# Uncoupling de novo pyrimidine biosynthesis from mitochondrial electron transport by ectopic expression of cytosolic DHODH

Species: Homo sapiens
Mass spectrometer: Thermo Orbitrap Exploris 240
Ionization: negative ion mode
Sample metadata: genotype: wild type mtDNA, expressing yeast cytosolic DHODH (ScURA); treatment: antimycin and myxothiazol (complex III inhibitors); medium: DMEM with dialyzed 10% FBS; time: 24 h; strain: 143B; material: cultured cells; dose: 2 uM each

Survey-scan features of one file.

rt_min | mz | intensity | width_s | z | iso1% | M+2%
8.83 | 176.936 | 1.5e8 | 10 | - | - | -
8.83 | 178.940 | 2.6e6 | 10 | - | - | -
8.84 | 96.970 | 2.6e8 | 4 | - | - | -
8.84 | 292.923 | 4.9e7 | 12 | - | - | -
8.84 | 78.959 | 4.1e7 | 12 | - | - | -
8.84 | 488.877 | 3.8e6 | 17 | - | - | -
8.84 | 684.831 | 1.6e6 | 17 | - | - | -
8.86 | 390.900 | 1.0e7 | 14 | - | - | -
8.86 | 586.854 | 2.6e6 | 16 | - | - | -
8.86 | 98.974 | 2.3e6 | 12 | - | - | -
8.86 | 294.928 | 1.6e6 | 10 | - | - | -
8.89 | 60.993 | 3.7e8 | 3 | 1 | 2 | -
8.89 | 96.970 | 2.5e8 | 10 | - | - | -
8.91 | 174.957 | 2.7e6 | 23 | - | - | -
8.92 | 60.993 | 3.7e8 | 5 | - | - | -
8.94 | 96.970 | 1.5e8 | 7 | - | - | -
8.95 | 60.993 | 3.9e8 | 3 | - | - | -
8.97 | 60.993 | 4.0e8 | 4 | - | - | -
8.97 | 133.014 | 1.4e7 | 9 | - | - | -
8.97 | 112.986 | 2.1e6 | 27 | - | - | -
8.99 | 259.022 | 1.9e6 | 17 | - | - | -
9.00 | 196.895 | 2.1e6 | 3 | - | - | -
9.02 | 112.986 | 1.7e6 | 4 | - | - | -
9.03 | 60.993 | 3.9e8 | 7 | - | - | -
9.05 | 412.882 | 2.2e6 | 12 | - | - | -
9.06 | 60.993 | 4.0e8 | 4 | - | - | -
9.11 | 60.993 | 4.1e8 | 4 | 1 | 2 | 1
9.13 | 226.861 | 6.4e6 | 4 | - | - | -
9.14 | 60.993 | 4.1e8 | 3 | 1 | 2 | 1
9.14 | 96.970 | 2.7e7 | 7 | - | - | -
9.17 | 60.993 | 4.1e8 | 4 | - | - | -
9.20 | 60.993 | 4.2e8 | 7 | 1 | 2 | -
9.22 | 565.048 | 1.2e7 | 10 | 1 | 18 | 5
9.24 | 60.993 | 4.1e8 | 4 | 1 | 2 | -
9.25 | 505.988 | 3.6e7 | 10 | 1 | 10 | 3
9.25 | 603.965 | 2.6e6 | 12 | 1 | 15 | -
9.25 | 426.021 | 2.0e6 | 10 | 1 | 12 | -
9.25 | 527.958 | 1.7e6 | 9 | 1 | 27 | -
9.27 | 60.992 | 3.4e6 | 11 | - | - | -
9.28 | 402.994 | 6.2e6 | 11 | 1 | 12 | -
9.30 | 194.946 | 4.8e6 | 8 | - | - | -
9.33 | 60.993 | 4.1e8 | 7 | - | - | -
9.33 | 176.936 | 3.2e6 | 9 | - | - | -
9.37 | 60.993 | 4.1e8 | 4 | - | - | -
9.42 | 60.993 | 4.1e8 | 7 | 1 | 0 | -
9.42 | 356.999 | 3.9e6 | 9 | 1 | 8 | -
9.44 | 259.022 | 8.2e6 | 8 | 1 | 8 | -
9.47 | 60.993 | 4.2e8 | 4 | 1 | 0 | 1
9.47 | 61.996 | 7.6e6 | 15 | - | - | -
9.50 | 196.895 | 2.3e6 | 35 | - | - | -
9.52 | 60.993 | 4.1e8 | 4 | - | - | -
9.52 | 303.083 | 5.1e6 | 8 | 1 | 10 | -
9.53 | 401.060 | 4.9e6 | 8 | 1 | 13 | -
9.56 | 60.993 | 4.2e8 | 8 | 1 | 1 | -
9.64 | 60.993 | 4.2e8 | 6 | 1 | 2 | 1
9.66 | 191.020 | 2.6e6 | 5 | - | - | -
9.67 | 60.993 | 4.2e8 | 4 | 1 | 1 | -
9.72 | 60.993 | 4.2e8 | 5 | 1 | 1 | 1
9.78 | 61.997 | 6.4e6 | 3 | - | - | -
9.80 | 60.993 | 4.3e8 | 6 | 1 | 0 | -
9.83 | 192.023 | 1.6e6 | 11 | 1 | 20 | -
9.86 | 60.993 | 4.2e8 | 4 | 1 | 2 | 1
9.86 | 246.062 | 2.7e6 | 8 | 1 | 9 | -
9.88 | 191.020 | 2.5e7 | 10 | - | - | -
9.89 | 60.993 | 4.3e8 | 6 | 1 | 0 | 1
9.91 | 96.960 | 4.2e6 | 4 | - | - | -
9.91 | 344.029 | 1.8e6 | 6 | 1 | 13 | -
9.92 | 482.961 | 1.0e7 | 10 | 1 | 13 | 4
9.92 | 194.927 | 5.0e6 | 3 | - | - | -
9.94 | 60.993 | 4.3e8 | 4 | 1 | 0 | 1
9.95 | 61.997 | 6.2e6 | 7 | - | - | -
9.95 | 275.017 | 3.1e6 | 13 | - | - | -
9.97 | 194.927 | 1.3e7 | 5 | - | - | -
9.97 | 96.960 | 8.4e6 | 4 | - | - | -
9.97 | 372.984 | 3.2e6 | 9 | 1 | 10 | 5
10.02 | 442.016 | 1.7e6 | 12 | 1 | 16 | -
10.03 | 60.993 | 4.2e8 | 8 | 1 | 1 | -
10.09 | 191.020 | 7.8e6 | 10 | - | - | -
10.14 | 60.993 | 4.2e8 | 6 | - | - | -
10.19 | 481.977 | 3.4e6 | 10 | 1 | 12 | -
10.28 | 60.993 | 4.1e8 | 4 | 1 | 2 | -
10.33 | 60.993 | 4.2e8 | 9 | - | - | -
10.35 | 60.993 | 4.3e8 | 4 | - | - | -
10.36 | 60.993 | 4.2e8 | 4 | - | - | -
10.44 | 60.993 | 4.3e8 | 4 | - | - | -
10.46 | 96.970 | 2.6e6 | 11 | - | - | -
10.52 | 60.993 | 4.4e8 | 7 | - | - | -
10.55 | 196.895 | 8.6e6 | 4 | - | - | -
10.61 | 194.906 | 3.4e6 | 4 | - | - | -
10.61 | 216.854 | 1.9e6 | 6 | - | - | -
10.64 | 579.027 | 1.3e7 | 9 | 1 | 15 | 6
10.64 | 521.983 | 5.8e6 | 12 | - | - | -
10.68 | 60.993 | 4.2e8 | 11 | 1 | 2 | -
10.68 | 61.996 | 7.2e6 | 23 | - | - | -
10.71 | 60.992 | 3.6e6 | 4 | - | - | -
10.74 | 60.993 | 4.0e8 | 3 | - | - | -
10.74 | 174.957 | 2.0e6 | 44 | - | - | -
10.77 | 60.993 | 4.2e8 | 4 | - | - | -
10.80 | 62.997 | 5.2e6 | 18 | - | - | -
10.82 | 61.997 | 6.2e6 | 4 | - | - | -
